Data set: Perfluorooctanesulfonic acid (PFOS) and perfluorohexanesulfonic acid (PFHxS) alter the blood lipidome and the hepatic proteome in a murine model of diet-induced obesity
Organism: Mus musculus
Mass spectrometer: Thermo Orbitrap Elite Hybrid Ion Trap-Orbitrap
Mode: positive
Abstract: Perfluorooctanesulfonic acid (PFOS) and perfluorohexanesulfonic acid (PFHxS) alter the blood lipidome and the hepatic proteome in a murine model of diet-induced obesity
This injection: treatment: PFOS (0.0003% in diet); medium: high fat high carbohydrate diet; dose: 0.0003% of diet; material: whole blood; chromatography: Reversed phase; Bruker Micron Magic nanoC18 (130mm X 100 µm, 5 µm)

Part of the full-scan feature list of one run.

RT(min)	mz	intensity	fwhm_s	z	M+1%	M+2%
34.47	765.154	2.2e3	84	-	-	-
34.47	539.145	1.7e3	125	-	-	-
34.51	537.148	6.4e3	152	-	-	-
34.51	441.152	4.0e3	12	-	-	-
34.51	367.992	3.1e3	176	-	-	-
34.51	427.194	2.6e3	67	-	-	-
34.51	558.170	1.5e3	127	-	-	-
34.51	403.283	1.1e3	108	-	-	-
34.51	561.338	1.1e3	61	-	-	-
34.51	497.342	1.0e3	23	-	-	-
34.51	702.498	9.1e2	17	-	-	-
34.51	453.209	8.5e2	23	-	-	-
34.53	562.110	9.6e3	145	-	-	-
34.53	373.081	6.4e3	179	-	-	-
34.53	459.078	2.0e3	97	-	-	-
34.53	427.068	1.9e3	23	-	-	-
34.53	786.519	1.6e3	188	-	-	-
34.53	874.571	1.1e3	27	-	-	-
34.53	369.168	1.1e3	23	-	-	-
34.53	491.086	9.7e2	32	-	-	-
34.53	515.086	9.4e2	25	-	-	-
34.57	384.329	1.5e3	69	-	-	-
34.57	398.082	1.3e3	59	-	-	-
34.57	547.076	1.1e3	39	-	-	-
34.57	406.225	1.1e3	25	-	-	-
34.62	415.087	3.6e3	123	-	-	-
34.62	421.232	2.6e3	248	-	-	-
34.62	373.256	2.0e3	108	-	-	-
34.62	364.912	1.7e3	141	-	-	-
34.62	475.288	1.4e3	23	-	-	-
34.62	441.261	1.4e3	239	-	-	-
34.62	698.467	1.2e3	163	-	-	-
34.62	543.328	1.2e3	190	-	-	-
34.62	443.297	1.2e3	96	-	-	-
34.62	413.007	1.1e3	49	-	-	-
34.62	543.099	1.0e3	18	-	-	-
34.62	615.370	1.0e3	25	-	-	-
34.67	575.103	8.9e3	111	-	-	-
34.67	417.049	7.7e3	15	-	-	-
34.67	524.370	5.2e3	274	-	-	-
